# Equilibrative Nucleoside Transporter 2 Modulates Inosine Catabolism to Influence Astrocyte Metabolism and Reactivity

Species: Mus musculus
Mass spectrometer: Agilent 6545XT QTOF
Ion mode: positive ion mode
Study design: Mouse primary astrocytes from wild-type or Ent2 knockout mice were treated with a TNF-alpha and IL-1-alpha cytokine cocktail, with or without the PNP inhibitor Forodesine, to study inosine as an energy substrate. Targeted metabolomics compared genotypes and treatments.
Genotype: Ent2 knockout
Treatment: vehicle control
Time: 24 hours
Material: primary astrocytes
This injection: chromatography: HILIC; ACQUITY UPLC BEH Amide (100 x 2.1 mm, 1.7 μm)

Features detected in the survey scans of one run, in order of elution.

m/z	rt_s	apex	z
391.284	33	3.7e2	-
247.003	33	3.6e2	-
79.054	33	3.4e2	-
153.091	33	3.0e2	-
124.076	34	6.5e2	-
198.196	34	3.7e2	-
70.065	34	2.8e2	-
169.087	35	3.4e2	-
101.060	36	4.9e2	-
393.286	37	3.3e2	-
118.122	39	3.5e2	-
169.086	40	3.6e2	-
195.138	40	3.1e2	-
113.060	40	4.2e2	-
139.051	40	3.7e2	-
391.284	41	3.4e2	-
196.169	41	3.8e2	-
109.101	42	3.9e2	-
82.066	43	2.9e2	-
99.044	43	2.8e2	-
97.065	43	6.8e2	-
274.910	44	3.2e2	-
153.138	44	4.3e2	-
158.997	45	4.4e2	-
266.865	45	3.6e2	-
101.060	45	3.7e2	-
123.055	45	3.1e2	-
449.357	45	2.3e2	-
118.122	46	2.9e2	-
124.076	46	4.9e2	-
195.138	46	3.4e2	-
290.883	47	4.1e2	-
121.101	47	3.8e2	-
686.356	48	9.1e2	-
628.193	49	8.7e2	-
629.194	49	6.4e2	1
313.273	49	6.2e2	-
485.289	49	1.1e3	-
281.050	49	1.1e3	-
445.119	49	1.0e3	-
207.032	49	9.5e2	-
480.156	49	9.3e2	-
167.055	49	8.3e2	-
389.111	49	7.5e2	-
149.045	49	7.0e2	-
112.076	49	2.6e2	-
135.081	50	1.3e3	-
281.138	50	1.0e3	-
955.891	50	7.9e2	-
957.888	50	7.7e2	-
135.117	50	6.8e2	-
602.946	50	5.7e2	-
606.940	50	5.5e2	-
107.086	50	4.7e2	-
142.122	50	4.1e2	-
191.179	51	9.9e2	-
604.944	51	9.1e2	-
840.906	51	7.8e2	-
489.958	51	6.7e2	-
253.997	51	6.5e2	-
1076.867	51	6.4e2	-
725.921	51	6.1e2	-
332.279	51	4.9e2	-
209.190	51	4.8e2	-
1191.852	51	3.4e2	-
485.964	51	1.2e3	-
387.192	51	8.1e2	-
1072.873	51	5.2e2	-
138.127	51	3.7e2	-
1078.865	51	3.4e2	-
719.929	52	9.6e2	-
1193.849	53	2.8e2	-
1074.870	54	8.2e2	-
838.908	55	6.3e2	-
959.884	55	5.5e2	-
432.279	55	1.2e3	-
428.285	55	8.4e2	-
245.136	55	8.3e2	-
476.305	55	7.3e2	-
388.254	56	1.0e3	-
520.332	56	6.0e2	-
251.999	56	9.9e2	-
124.025	56	9.4e2	-
372.977	56	7.3e2	-
349.181	56	5.8e2	-
202.180	56	4.8e2	-
101.008	57	4.6e2	-
82.998	57	7.9e2	-
143.018	57	4.0e2	-
104.107	58	7.6e2	-
139.094	58	4.3e2	-
344.227	58	1.0e3	-
141.110	58	7.9e2	-
146.165	58	4.7e2	-
194.117	59	9.3e2	-
305.157	59	8.0e2	-
327.200	59	6.3e2	-
300.201	59	5.0e2	-
72.081	59	3.4e2	-
222.113	59	3.4e2	-
